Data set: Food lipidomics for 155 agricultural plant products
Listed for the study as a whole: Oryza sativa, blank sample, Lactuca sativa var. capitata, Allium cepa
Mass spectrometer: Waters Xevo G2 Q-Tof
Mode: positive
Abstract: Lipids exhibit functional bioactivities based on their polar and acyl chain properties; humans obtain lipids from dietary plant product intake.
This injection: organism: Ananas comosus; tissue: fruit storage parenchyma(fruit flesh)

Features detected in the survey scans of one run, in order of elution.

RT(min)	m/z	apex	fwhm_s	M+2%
10.99	128.107	5.3e2	3	-
10.99	1386.257	3.8e2	2	-
11.00	111.092	7.1e2	4	-
11.00	171.151	4.4e2	1	-
11.00	941.885	5.5e2	2	-
11.01	279.157	7.0e2	2	-
11.01	1385.259	5.0e2	2	-
11.01	940.871	4.8e2	2	-
11.01	183.150	4.4e2	5	-
11.01	870.263	3.3e2	1	-
11.02	207.160	4.3e2	5	-
11.02	301.207	3.3e2	2	-
11.02	718.547	2.9e2	4	-
11.02	171.145	6.1e2	2	-
11.03	392.289	5.9e2	5	-
11.03	428.377	2.8e2	2	-
11.04	137.105	5.0e2	1	-
11.04	1386.281	4.8e2	4	-
11.04	692.526	3.7e2	1	-
11.06	183.152	7.3e2	2	-
11.06	139.119	2.9e2	2	-
11.06	1385.237	7.3e2	2	-
11.07	167.033	4.2e2	4	-
11.07	156.140	2.7e2	1	-
11.07	219.172	2.7e2	2	-
11.08	1386.261	5.6e2	5	-
11.08	129.102	4.0e2	3	-
11.08	158.152	3.5e2	3	-
11.08	149.026	6.9e2	2	-
11.08	114.092	3.9e2	2	-
11.09	139.124	5.4e2	7	-
11.09	338.341	3.6e2	2	-
11.09	171.130	2.8e2	2	-
11.09	199.175	2.7e2	3	-
11.09	169.129	6.7e2	4	-
11.09	1387.258	6.2e2	2	-
11.09	392.284	6.0e2	2	-
11.09	413.274	3.8e2	3	-
11.10	151.123	3.5e2	2	-
11.11	428.373	3.8e2	3	-
11.11	155.121	3.1e2	2	-
11.11	219.177	3.0e2	4	-
11.12	183.149	6.3e2	8	-
11.12	392.291	3.4e2	2	-
11.12	198.159	3.2e2	4	-
11.13	1385.269	4.4e2	3	-
11.13	197.165	3.6e2	1	-
11.14	301.216	5.9e2	8	-
11.14	718.539	5.5e2	2	-
11.14	167.030	3.8e2	5	-
11.15	427.379	9.8e2	2	-
11.15	1295.193	5.2e2	1	-
11.15	139.120	4.6e2	2	-
11.15	128.104	4.0e2	2	-
11.15	1296.232	3.8e2	1	-
11.15	158.153	3.1e2	1	-
11.15	207.160	2.9e2	3	-
11.15	871.581	3.5e2	2	-
11.15	118.086	3.2e2	2	-
11.15	718.524	3.7e2	2	-
11.16	1386.287	5.8e2	4	-
11.16	871.560	3.7e2	3	-
11.19	1386.232	4.4e2	2	-
11.19	1385.281	4.2e2	4	-
11.19	171.150	5.3e2	6	-
11.19	1385.256	5.1e2	5	-
11.19	1387.264	2.8e2	1	-
11.20	392.279	4.4e2	3	-
11.20	128.107	5.0e2	6	-
11.20	139.124	4.9e2	2	-
11.20	199.172	3.9e2	4	-
11.20	125.108	5.4e2	3	-
11.20	964.909	3.9e2	2	-
11.20	158.155	2.9e2	2	-
11.21	679.591	5.6e2	2	-
11.21	219.172	4.7e2	2	-
11.21	171.153	4.5e2	1	-
11.21	1295.186	3.5e2	2	-
11.21	872.574	2.9e2	4	-
11.22	392.288	4.4e2	3	-
11.22	714.482	3.8e2	1	-
11.22	1297.236	3.3e2	2	-
11.22	427.370	8.4e2	3	-
11.22	1387.241	3.9e2	1	-
11.23	151.122	5.3e2	7	-
11.23	207.159	3.5e2	1	-
11.23	111.090	6.3e2	4	-
11.24	142.121	3.3e2	3	-
11.24	114.093	7.8e2	2	-
11.24	147.932	1.0e3	2	-
11.25	1296.194	6.5e2	2	-
11.25	954.896	8.0e2	5	-
11.25	279.162	5.7e2	4	-
11.25	427.379	4.8e2	5	-
11.26	1386.272	5.4e2	2	-
11.27	980.911	5.9e2	3	-
11.27	156.138	3.1e2	1	-
11.27	183.155	2.7e2	3	-
11.27	112.114	3.3e2	1	-
11.28	129.104	6.2e2	3	-
11.28	1295.192	5.6e2	3	-
11.28	981.930	4.9e2	3	-
11.29	1295.217	7.8e2	6	-
11.29	171.150	3.5e2	2	-
11.29	1323.230	3.4e2	2	-
11.29	190.961	6.4e2	2	-
11.29	1006.906	5.0e2	3	-
11.29	207.155	2.7e2	2	-
11.30	183.149	4.3e2	3	-
11.30	128.107	3.8e2	3	-
11.30	199.173	2.7e2	3	-
11.30	114.090	3.8e2	3	-
11.30	137.108	3.0e2	5	-
11.31	906.246	3.7e2	3	-
11.31	955.919	3.2e2	5	-
11.31	991.933	2.7e2	1	-
11.32	907.782	4.3e2	2	-
11.32	129.101	4.3e2	6	-
11.32	427.382	7.1e2	3	-
11.32	142.124	3.1e2	1	-
11.32	906.765	2.9e2	2	-
11.33	147.929	8.6e2	3	-
11.33	1006.889	7.0e2	5	-
11.33	902.832	3.8e2	2	-
11.33	118.088	3.7e2	3	-
11.33	690.507	3.1e2	4	-
11.33	199.169	5.4e2	3	-
11.33	871.569	3.7e2	1	-
11.33	171.146	3.7e2	2	-
11.33	663.611	2.7e2	1	-
11.34	219.169	3.0e2	1	-
11.34	190.959	7.3e2	4	-
11.34	338.338	5.7e2	1	-
11.34	906.746	4.1e2	3	-
11.34	167.035	4.6e2	3	-
11.35	1295.200	8.5e2	3	-
11.35	980.933	4.5e2	2	-
11.35	392.282	4.2e2	3	-
11.35	207.156	2.9e2	2	-
11.35	129.103	4.7e2	8	-
11.35	301.214	4.0e2	2	-
11.35	1386.279	3.6e2	3	-
11.35	1297.232	3.5e2	7	-
11.36	111.088	9.9e2	3	-
11.36	183.144	6.7e2	3	-
11.36	908.741	2.7e2	2	-
11.36	427.372	5.0e2	2	-
11.36	1322.222	3.9e2	2	-
11.37	171.143	4.7e2	2	-
11.37	1321.237	4.1e2	2	-
11.37	449.326	4.2e2	2	-
11.37	251.194	3.8e2	2	-
11.37	1297.205	3.5e2	2	-
11.37	139.126	5.2e2	8	-
11.37	1047.920	3.2e2	3	-
11.37	908.245	3.2e2	5	-
11.38	980.919	3.3e2	2	-
11.38	207.161	3.1e2	2	-
11.39	170.135	5.7e2	2	-
11.39	128.109	5.2e2	4	-
11.40	1321.213	3.8e2	2	-
11.40	183.150	3.7e2	6	-
11.40	118.086	3.0e2	5	-
11.40	371.309	4.2e2	2	-
11.40	128.106	4.1e2	7	-
11.40	427.382	7.9e2	2	-
11.40	1295.223	6.6e2	4	-
11.41	1296.198	9.0e2	2	-
11.42	1321.255	3.1e2	3	-
11.42	907.756	3.0e2	3	-
11.42	1322.227	4.8e2	3	-
11.43	207.164	3.4e2	2	-
11.43	183.102	2.7e2	2	-
11.43	171.152	4.5e2	4	-
11.43	190.956	8.0e2	5	-
11.43	450.361	2.6e2	3	-
11.44	167.034	3.8e2	3	-
11.44	158.154	2.7e2	5	-
11.44	1322.249	4.1e2	4	-
11.44	163.136	2.8e2	3	-
11.45	301.215	6.0e2	4	-
11.45	1195.111	2.9e2	3	-
11.45	169.126	5.0e2	2	-
11.45	129.106	3.7e2	3	-
11.46	338.343	5.7e2	2	-
11.46	691.491	3.9e2	2	-
11.46	199.174	4.2e2	2	-
11.47	151.126	3.3e2	2	-
11.47	114.086	2.7e2	2	-
11.47	225.147	3.6e2	3	-
11.47	301.213	3.4e2	4	-
11.48	151.121	5.6e2	1	-
11.48	169.134	9.8e2	11	-
11.48	279.164	3.3e2	2	-
11.49	219.178	6.3e2	2	-
11.49	1297.234	2.9e2	2	-
11.50	199.167	3.0e2	3	-
11.50	392.286	7.2e2	8	-
11.50	251.184	3.0e2	2	-
11.50	450.357	3.9e2	3	-
